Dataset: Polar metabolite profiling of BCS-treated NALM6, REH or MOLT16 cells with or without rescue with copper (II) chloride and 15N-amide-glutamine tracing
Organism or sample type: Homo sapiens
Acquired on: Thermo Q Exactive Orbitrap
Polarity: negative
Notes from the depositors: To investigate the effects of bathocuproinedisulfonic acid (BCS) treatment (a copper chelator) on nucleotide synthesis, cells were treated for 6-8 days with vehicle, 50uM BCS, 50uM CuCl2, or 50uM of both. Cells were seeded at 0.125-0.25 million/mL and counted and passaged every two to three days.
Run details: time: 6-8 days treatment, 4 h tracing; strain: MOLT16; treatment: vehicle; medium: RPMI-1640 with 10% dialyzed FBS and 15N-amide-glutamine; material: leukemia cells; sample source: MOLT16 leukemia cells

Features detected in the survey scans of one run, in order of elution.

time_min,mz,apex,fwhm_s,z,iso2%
6.76,172.027,3.0e5,16,-,-
6.76,183.989,2.1e5,9,-,-
6.78,153.948,2.2e5,6,-,-
6.78,85.005,1.8e5,13,-,-
6.81,217.021,1.9e6,19,-,-
6.81,394.923,8.6e5,9,-,-
6.81,584.977,8.3e5,3,-,-
6.81,246.024,8.2e5,3,-,-
6.81,321.985,7.9e5,4,-,-
6.81,395.941,7.4e5,10,-,-
6.81,395.015,7.1e5,7,-,-
6.81,316.040,6.4e5,3,-,-
6.81,382.967,6.3e5,3,-,-
6.81,87.997,6.3e5,7,-,-
6.81,286.920,3.7e5,12,-,-
6.81,588.991,3.4e5,3,-,-
6.81,395.030,3.4e5,3,-,-
6.81,321.001,3.3e5,4,-,-
6.81,108.005,3.2e5,12,-,-
6.81,197.978,3.0e5,9,-,-
6.81,88.107,2.9e5,4,-,-
6.81,199.023,2.8e5,16,-,-
6.81,605.003,2.5e5,2,-,-
6.81,192.024,2.4e5,6,-,-
6.81,373.023,2.3e5,4,-,-
6.81,472.944,2.3e5,9,-,-
6.81,306.845,2.3e5,15,-,-
6.81,307.129,2.2e5,8,-,-
6.81,306.962,2.2e5,6,-,-
6.81,408.047,2.2e5,9,-,-
6.81,271.035,2.1e5,9,-,-
6.81,295.885,1.8e5,4,-,-
6.81,261.011,1.8e5,4,-,-
6.81,151.995,1.8e5,10,-,-
6.81,372.972,1.7e5,3,-,-
6.83,834.903,2.2e5,9,-,-
6.83,161.037,1.8e5,6,-,-
6.86,246.019,1.8e5,16,-,-
6.86,94.996,1.6e5,7,-,-
6.88,394.753,7.5e5,6,-,-
6.88,153.993,4.7e5,7,-,-
6.88,814.920,3.6e5,9,-,-
6.88,172.959,3.3e5,12,-,-
6.88,257.871,2.5e5,4,-,-
6.88,828.895,2.3e5,7,-,-
6.88,212.985,2.1e5,6,-,-
6.88,185.988,1.6e5,7,-,-
6.88,236.998,1.4e5,4,-,-
6.90,395.046,1.5e5,7,-,-
6.90,99.009,2.4e6,4,-,-
6.90,556.024,3.5e5,4,-,-
6.90,553.006,3.3e5,4,-,-
6.90,277.019,2.2e5,7,-,-
6.90,112.006,1.7e5,22,-,-
6.92,246.024,6.1e5,4,-,-
6.92,458.904,2.0e5,3,-,-
6.93,123.010,3.1e5,44,-,-
6.93,115.042,2.4e5,19,-,-
6.93,116.037,1.5e5,10,-,-
6.98,143.109,3.0e5,29,-,-
6.98,115.078,1.9e5,6,-,-
6.98,137.026,1.6e5,10,-,-
7.00,99.009,1.7e6,6,-,-
7.00,726.995,1.6e6,26,-,-
7.00,537.011,7.7e5,4,1,-
7.00,553.006,4.0e5,4,-,-
7.00,608.975,2.0e5,19,-,-
7.02,246.024,4.0e5,4,-,-
7.03,409.044,2.3e6,4,-,-
7.03,132.058,2.3e6,6,-,-
7.03,274.001,2.0e6,3,-,-
7.03,391.034,1.8e6,3,-,-
7.03,200.019,1.7e6,6,-,-
7.03,586.993,1.7e6,4,-,-
7.03,196.980,1.7e6,6,-,-
7.03,261.981,1.6e6,3,-,-
7.03,245.972,1.6e6,3,-,-
7.03,232.975,1.5e6,3,-,-
7.03,408.059,1.5e6,4,-,-
7.03,233.982,1.3e6,3,-,-
7.03,242.982,1.3e6,4,-,-
7.03,205.988,1.3e6,6,-,-
7.03,148.053,1.2e6,6,-,-
7.03,395.176,1.2e6,3,1,-
7.03,625.950,1.2e6,3,1,-
7.03,120.058,1.2e6,6,-,-
7.03,121.001,1.1e6,6,-,-
7.03,227.006,1.0e6,4,-,-
7.03,136.053,9.9e5,6,-,-
7.03,164.990,9.4e5,6,-,-
7.03,394.762,8.5e5,3,1,-
7.03,154.964,7.9e5,6,-,-
7.03,134.038,7.8e5,6,-,-
7.03,124.996,7.3e5,6,-,-
7.03,349.015,7.0e5,10,1,-
7.03,398.957,6.6e5,3,-,-
7.03,124.053,6.6e5,6,-,-
7.03,390.050,6.5e5,6,-,-
7.03,91.030,6.3e5,9,-,-
7.03,245.982,5.8e5,3,-,-
7.03,82.041,5.6e5,6,-,-
7.03,426.070,5.6e5,6,-,-
7.03,363.038,5.3e5,4,-,-
7.03,135.988,5.3e5,6,-,-
7.03,427.054,5.3e5,6,-,-
7.03,122.038,4.8e5,6,-,-
7.03,97.041,4.7e5,6,-,-
7.03,216.979,4.7e5,4,-,-
7.03,244.974,4.5e5,9,-,-
7.03,230.982,4.5e5,4,-,-
7.03,165.998,4.0e5,6,-,-
7.03,121.042,3.9e5,6,-,-
7.03,390.038,3.9e5,6,-,-
7.03,303.045,3.7e5,3,-,-
7.03,95.025,3.7e5,6,-,-
7.03,107.992,3.6e5,4,-,-
7.03,321.001,3.6e5,4,-,-
7.03,106.997,3.5e5,9,-,-
7.03,365.976,3.5e5,5,-,-
7.03,185.970,3.4e5,6,-,-
7.03,215.996,3.1e5,6,-,-
7.03,151.053,3.1e5,6,-,-
7.03,273.073,3.0e5,4,-,-
7.03,413.085,2.9e5,4,-,-
7.03,412.958,2.6e5,4,-,-
7.03,408.047,2.6e5,6,-,-
7.03,214.011,2.5e5,7,-,-
7.03,161.037,2.5e5,35,-,-
7.03,199.992,2.4e5,7,-,-
7.03,301.011,2.3e5,6,-,-
7.03,255.063,2.3e5,4,-,-
7.03,199.019,2.2e5,15,-,-
7.03,113.037,2.0e5,6,-,-
7.03,177.032,2.0e5,6,-,-
7.03,428.933,2.0e5,6,-,-
7.03,166.056,1.8e5,16,-,-
7.03,207.024,1.8e5,10,-,-
7.03,270.102,1.8e5,4,-,-
7.03,196.041,1.8e5,6,-,-
7.03,369.002,1.8e5,6,-,-
7.03,82.030,1.7e5,22,-,-
7.03,289.038,1.7e5,6,-,-
7.03,588.992,1.7e5,6,-,-
7.03,198.987,1.6e5,6,-,-
7.03,362.055,1.5e5,6,-,-
7.05,99.020,2.4e5,28,-,-
7.08,384.976,4.4e5,14,1,-
7.08,727.997,3.9e5,10,-,-
7.08,84.332,1.4e5,9,-,-
7.10,780.949,4.0e5,10,-,-
7.12,316.040,4.3e5,6,-,-
7.12,171.141,1.9e5,34,-,-
7.12,135.022,1.6e5,10,-,-
7.15,201.027,5.1e5,18,-,-
7.17,395.170,4.3e5,9,-,-
7.17,394.756,3.7e5,16,1,-
7.17,151.982,2.8e5,15,-,-
7.17,129.057,1.9e5,53,-,-
7.17,231.983,1.6e5,3,-,-
7.17,152.987,1.6e5,12,-,-
7.17,395.015,1.5e5,9,-,-
7.20,355.053,2.3e6,5,1,3
7.20,337.042,7.0e5,5,1,-
7.20,141.019,1.7e5,19,-,-
7.20,527.026,1.6e5,12,-,-
7.22,324.066,1.7e5,7,-,-
7.22,116.073,1.1e6,21,-,-
7.22,189.005,4.1e5,9,-,-
7.22,213.089,3.1e5,9,-,-
7.22,269.079,2.3e5,8,-,-
7.22,394.763,2.2e5,12,-,-
7.22,782.946,1.8e5,10,-,-
7.22,395.046,1.5e5,6,-,-
7.25,275.022,2.4e6,3,-,-
7.25,351.012,2.2e6,10,1,9
7.25,142.016,2.1e6,10,-,-
7.25,362.042,2.1e6,3,-,-
7.25,207.052,2.0e6,7,-,-
7.25,145.016,1.9e6,26,-,-
7.25,382.966,1.9e6,6,1,8
7.25,146.047,1.9e6,7,-,-
7.25,165.068,1.8e6,9,-,-
7.25,249.062,1.8e6,10,1,-
7.25,378.989,1.6e6,3,1,-
7.25,288.976,1.5e6,3,-,-
7.25,153.069,1.4e6,9,-,-
7.25,140.001,1.3e6,10,-,-
7.25,122.087,1.3e6,18,-,-
7.25,217.036,1.2e6,10,-,-
7.25,728.992,1.2e6,4,-,-
7.25,246.024,1.2e6,3,-,-
7.25,390.050,1.2e6,3,1,28
7.25,71.014,1.1e6,10,-,-
7.25,141.021,1.1e6,13,-,-
7.25,203.021,1.1e6,4,-,-
7.25,123.058,1.1e6,10,-,-
7.25,291.054,1.1e6,3,-,-
7.25,335.044,1.0e6,6,-,-
7.25,174.042,1.0e6,10,-,-
7.25,291.009,1.0e6,3,-,-
